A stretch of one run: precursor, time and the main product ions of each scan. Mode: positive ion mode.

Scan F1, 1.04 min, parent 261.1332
> m/z=133.031, ab=12
> m/z=133.115, ab=14
> m/z=157.081, ab=9
> m/z=179.981, ab=6
> m/z=244.102, ab=7
> m/z=261.134, ab=100

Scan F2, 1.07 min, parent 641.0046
> m/z=213.125, ab=11
> m/z=270.984, ab=12
> m/z=328.146, ab=11
> m/z=358.973, ab=14
> m/z=384.173, ab=15
> m/z=463.142, ab=12
> m/z=478.213, ab=12
> m/z=513.169, ab=16
> m/z=565.192, ab=11
> m/z=601.844, ab=12
> m/z=602.013, ab=100
> m/z=606.093, ab=12
> m/z=619.967, ab=13
> m/z=641.002, ab=13

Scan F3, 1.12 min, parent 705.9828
> m/z=323.937, ab=14
> m/z=395.850, ab=15
> m/z=488.864, ab=14
> m/z=582.025, ab=28
> m/z=602.031, ab=60
> m/z=622.025, ab=26
> m/z=637.990, ab=15
> m/z=644.029, ab=53
> m/z=645.013, ab=13
> m/z=646.018, ab=28
> m/z=657.963, ab=16
> m/z=657.994, ab=15
> m/z=685.967, ab=28
> m/z=705.989, ab=100

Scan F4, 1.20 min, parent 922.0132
> m/z=269.045, ab=18
> m/z=271.068, ab=12
> m/z=301.143, ab=20
> m/z=328.887, ab=14
> m/z=463.661, ab=16
> m/z=540.020, ab=12
> m/z=550.807, ab=12
> m/z=623.023, ab=19
> m/z=625.745, ab=13
> m/z=644.019, ab=26
> m/z=663.980, ab=16
> m/z=693.986, ab=12
> m/z=760.306, ab=17
> m/z=922.021, ab=100

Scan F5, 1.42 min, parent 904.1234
> m/z=222.903, ab=8
> m/z=283.108, ab=39
> m/z=284.111, ab=14
> m/z=299.065, ab=8
> m/z=344.993, ab=8
> m/z=385.026, ab=10
> m/z=521.180, ab=8
> m/z=585.874, ab=7
> m/z=644.004, ab=100
> m/z=644.419, ab=13
> m/z=644.991, ab=10
> m/z=645.031, ab=11
> m/z=646.020, ab=9
> m/z=659.966, ab=11

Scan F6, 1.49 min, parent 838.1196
> m/z=144.082, ab=9
> m/z=217.099, ab=21
> m/z=218.110, ab=7
> m/z=622.027, ab=100
> m/z=623.031, ab=17

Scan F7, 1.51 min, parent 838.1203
> m/z=144.081, ab=14
> m/z=217.099, ab=26
> m/z=622.029, ab=100
> m/z=623.027, ab=16
> m/z=624.034, ab=4
> m/z=644.013, ab=7

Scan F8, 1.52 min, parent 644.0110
> m/z=229.986, ab=12
> m/z=391.868, ab=11
> m/z=425.396, ab=13
> m/z=426.204, ab=11
> m/z=429.931, ab=16
> m/z=478.991, ab=14
> m/z=521.959, ab=11
> m/z=580.990, ab=11
> m/z=582.009, ab=17
> m/z=598.173, ab=13
> m/z=602.041, ab=57
> m/z=623.040, ab=16
> m/z=641.002, ab=16
> m/z=644.010, ab=100

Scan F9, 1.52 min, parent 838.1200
> m/z=144.083, ab=16
> m/z=145.083, ab=5
> m/z=217.097, ab=15
> m/z=622.027, ab=100
> m/z=623.017, ab=13
> m/z=644.009, ab=7

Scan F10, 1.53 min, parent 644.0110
> m/z=145.016, ab=10
> m/z=213.119, ab=12
> m/z=228.973, ab=10
> m/z=387.203, ab=10
> m/z=490.723, ab=11
> m/z=518.003, ab=20
> m/z=561.966, ab=11
> m/z=562.967, ab=13
> m/z=602.018, ab=100
> m/z=602.976, ab=11
> m/z=620.958, ab=11
> m/z=639.922, ab=12
> m/z=639.985, ab=11
> m/z=644.008, ab=76

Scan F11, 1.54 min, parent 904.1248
> m/z=221.092, ab=19
> m/z=281.214, ab=11
> m/z=282.215, ab=10
> m/z=283.107, ab=50
> m/z=284.108, ab=12
> m/z=285.118, ab=16
> m/z=338.030, ab=11
> m/z=354.993, ab=10
> m/z=390.133, ab=13
> m/z=456.453, ab=15
> m/z=495.099, ab=11
> m/z=644.009, ab=100
> m/z=645.017, ab=13
> m/z=705.989, ab=11

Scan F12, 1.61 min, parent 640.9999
> m/z=292.119, ab=8
> m/z=301.208, ab=8
> m/z=310.993, ab=7
> m/z=320.986, ab=9
> m/z=328.018, ab=9
> m/z=383.009, ab=7
> m/z=429.214, ab=10
> m/z=452.684, ab=7
> m/z=520.923, ab=12
> m/z=563.030, ab=8
> m/z=602.021, ab=100
> m/z=602.243, ab=8
> m/z=603.017, ab=9
> m/z=641.001, ab=7

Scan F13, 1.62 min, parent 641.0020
> m/z=293.048, ab=14
> m/z=331.104, ab=17
> m/z=333.928, ab=17
> m/z=343.226, ab=14
> m/z=371.982, ab=12
> m/z=436.996, ab=14
> m/z=518.010, ab=17
> m/z=540.021, ab=15
> m/z=568.715, ab=14
> m/z=582.018, ab=21
> m/z=599.991, ab=24
> m/z=602.022, ab=100
> m/z=603.030, ab=18
> m/z=610.168, ab=11

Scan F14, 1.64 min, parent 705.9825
> m/z=247.881, ab=24
> m/z=250.038, ab=18
> m/z=376.842, ab=17
> m/z=455.990, ab=18
> m/z=489.076, ab=27
> m/z=518.925, ab=27
> m/z=522.163, ab=17
> m/z=578.850, ab=20
> m/z=602.018, ab=70
> m/z=621.283, ab=20
> m/z=643.954, ab=20
> m/z=644.013, ab=100
> m/z=644.971, ab=17
> m/z=645.014, ab=39

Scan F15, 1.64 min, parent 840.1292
> m/z=144.082, ab=12
> m/z=145.083, ab=10
> m/z=217.099, ab=7
> m/z=218.092, ab=20
> m/z=221.104, ab=8
> m/z=234.875, ab=7
> m/z=458.153, ab=9
> m/z=540.075, ab=8
> m/z=567.523, ab=7
> m/z=622.032, ab=100
> m/z=623.029, ab=16
> m/z=644.013, ab=72
> m/z=644.201, ab=15
> m/z=645.018, ab=34

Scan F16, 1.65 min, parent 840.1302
> m/z=144.081, ab=14
> m/z=176.065, ab=9
> m/z=217.092, ab=16
> m/z=221.113, ab=11
> m/z=234.867, ab=14
> m/z=420.180, ab=10
> m/z=470.954, ab=10
> m/z=515.173, ab=9
> m/z=622.032, ab=100
> m/z=623.035, ab=18
> m/z=624.021, ab=11
> m/z=644.006, ab=74
> m/z=645.024, ab=44
> m/z=677.720, ab=9

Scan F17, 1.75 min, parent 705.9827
> m/z=113.953, ab=14
> m/z=386.924, ab=13
> m/z=544.973, ab=13
> m/z=582.025, ab=19
> m/z=602.021, ab=45
> m/z=622.020, ab=26
> m/z=639.952, ab=14
> m/z=640.026, ab=13
> m/z=644.002, ab=45
> m/z=645.023, ab=20
> m/z=657.954, ab=10
> m/z=665.975, ab=17
> m/z=685.971, ab=23
> m/z=705.977, ab=100

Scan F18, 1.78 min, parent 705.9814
> m/z=311.952, ab=17
> m/z=402.109, ab=13
> m/z=488.573, ab=11
> m/z=582.018, ab=12
> m/z=593.946, ab=11
> m/z=602.029, ab=38
> m/z=603.029, ab=24
> m/z=622.035, ab=18
> m/z=632.007, ab=12
> m/z=644.013, ab=100
> m/z=660.008, ab=11
> m/z=678.020, ab=12
> m/z=685.981, ab=28
> m/z=705.983, ab=85

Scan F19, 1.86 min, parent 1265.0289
> m/z=247.099, ab=17
> m/z=492.882, ab=10
> m/z=544.997, ab=11
> m/z=583.811, ab=11
> m/z=644.013, ab=100
> m/z=645.011, ab=21
> m/z=678.835, ab=7
> m/z=774.096, ab=8
> m/z=834.982, ab=8
> m/z=935.038, ab=7
> m/z=970.788, ab=9
> m/z=1059.145, ab=7
> m/z=1230.533, ab=7
> m/z=1255.492, ab=10

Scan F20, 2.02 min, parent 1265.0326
> m/z=226.968, ab=11
> m/z=269.114, ab=9
> m/z=415.091, ab=10
> m/z=458.913, ab=10
> m/z=474.347, ab=13
> m/z=513.794, ab=9
> m/z=520.732, ab=8
> m/z=579.748, ab=10
> m/z=643.415, ab=8
> m/z=644.013, ab=100
> m/z=645.013, ab=35
> m/z=856.498, ab=7
> m/z=896.644, ab=7
> m/z=1208.578, ab=7

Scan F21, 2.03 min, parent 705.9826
> m/z=290.999, ab=16
> m/z=346.923, ab=12
> m/z=383.954, ab=14
> m/z=496.940, ab=15
> m/z=581.999, ab=14
> m/z=582.037, ab=18
> m/z=599.943, ab=13
> m/z=602.026, ab=80
> m/z=603.022, ab=27
> m/z=622.031, ab=35
> m/z=639.979, ab=13
> m/z=644.020, ab=41
> m/z=686.050, ab=12
> m/z=705.980, ab=100

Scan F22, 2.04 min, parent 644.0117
> m/z=240.137, ab=14
> m/z=311.000, ab=10
> m/z=378.993, ab=11
> m/z=416.807, ab=10
> m/z=455.993, ab=18
> m/z=457.988, ab=11
> m/z=459.979, ab=10
> m/z=518.004, ab=19
> m/z=519.991, ab=13
> m/z=557.968, ab=10
> m/z=582.009, ab=21
> m/z=602.021, ab=60
> m/z=606.600, ab=10
> m/z=644.012, ab=100

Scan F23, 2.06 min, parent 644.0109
> m/z=295.184, ab=10
> m/z=309.945, ab=9
> m/z=382.937, ab=10
> m/z=389.031, ab=10
> m/z=456.005, ab=9
> m/z=523.005, ab=10
> m/z=526.164, ab=10
> m/z=539.871, ab=9
> m/z=582.024, ab=24
> m/z=597.968, ab=11
> m/z=602.020, ab=81
> m/z=619.969, ab=11
> m/z=637.972, ab=10
> m/z=644.010, ab=100

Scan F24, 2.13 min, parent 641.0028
> m/z=118.084, ab=11
> m/z=140.065, ab=6
> m/z=251.063, ab=8
> m/z=345.166, ab=7
> m/z=461.195, ab=8
> m/z=475.992, ab=8
> m/z=488.142, ab=9
> m/z=536.996, ab=8
> m/z=582.010, ab=17
> m/z=602.025, ab=100
> m/z=603.042, ab=10
> m/z=606.221, ab=8
> m/z=609.234, ab=7
> m/z=631.001, ab=9

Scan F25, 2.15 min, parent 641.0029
> m/z=301.804, ab=14
> m/z=313.143, ab=15
> m/z=368.901, ab=11
> m/z=393.955, ab=15
> m/z=537.189, ab=12
> m/z=540.007, ab=10
> m/z=542.003, ab=18
> m/z=601.850, ab=13
> m/z=602.026, ab=100
> m/z=603.049, ab=19
> m/z=603.115, ab=12
> m/z=604.038, ab=11
> m/z=619.897, ab=11
> m/z=620.964, ab=14

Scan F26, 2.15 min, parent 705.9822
> m/z=113.006, ab=15
> m/z=383.944, ab=11
> m/z=390.066, ab=11
> m/z=397.040, ab=11
> m/z=455.985, ab=15
> m/z=534.004, ab=13
> m/z=569.955, ab=12
> m/z=602.016, ab=53
> m/z=622.066, ab=10
> m/z=640.975, ab=11
> m/z=644.002, ab=94
> m/z=644.994, ab=13
> m/z=685.965, ab=9
> m/z=705.985, ab=100

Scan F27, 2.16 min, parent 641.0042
> m/z=214.124, ab=26
> m/z=269.935, ab=13
> m/z=327.233, ab=14
> m/z=385.018, ab=15
> m/z=455.983, ab=18
> m/z=477.963, ab=12
> m/z=478.004, ab=21
> m/z=482.749, ab=12
> m/z=516.926, ab=12
> m/z=546.990, ab=14
> m/z=581.877, ab=11
> m/z=582.028, ab=11
> m/z=602.026, ab=100
> m/z=603.035, ab=14

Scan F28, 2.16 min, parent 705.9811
> m/z=176.060, ab=17
> m/z=344.814, ab=14
> m/z=457.811, ab=18
> m/z=508.026, ab=13
> m/z=519.003, ab=13
> m/z=520.021, ab=18
> m/z=522.209, ab=18
> m/z=538.000, ab=14
> m/z=602.015, ab=56
> m/z=622.032, ab=22
> m/z=623.045, ab=16
> m/z=644.004, ab=100
> m/z=685.965, ab=20
> m/z=705.982, ab=91

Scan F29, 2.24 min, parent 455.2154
> m/z=102.055, ab=9
> m/z=167.087, ab=23
> m/z=169.134, ab=9
> m/z=181.105, ab=8
> m/z=213.060, ab=6
> m/z=213.089, ab=14
> m/z=215.141, ab=100
> m/z=216.143, ab=19
> m/z=223.077, ab=7
> m/z=271.935, ab=6
> m/z=306.089, ab=7
> m/z=310.207, ab=7
> m/z=338.131, ab=7
> m/z=359.100, ab=6

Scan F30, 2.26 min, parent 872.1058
> m/z=251.081, ab=24
> m/z=308.797, ab=10
> m/z=415.208, ab=10
> m/z=515.150, ab=10
> m/z=532.096, ab=9
> m/z=560.203, ab=10
> m/z=644.012, ab=100
> m/z=645.019, ab=25
> m/z=645.622, ab=14
> m/z=684.996, ab=17
> m/z=695.956, ab=8
> m/z=708.040, ab=9
> m/z=739.374, ab=9
> m/z=846.548, ab=9

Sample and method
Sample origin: Trachymyrmex septentrionalis fungus garden (with Leucoagaricus fungus)
Acquired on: maXis
Run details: extract: dichloromethane-methanol 2:1; health: healthy; latitude and longitude as deposited: 34.68 N, 78.60 W; material: fungus garden; method: UPLC C18 reversed phase, maXis Q-TOF, ESI positive; setting: North Carolina (colony collection site)
Dataset: Fungus-growing T. septentrionalis Gardens Extracts LC-MS/MS
Keywords: Trachymyrmex septentrionalis
MassIVE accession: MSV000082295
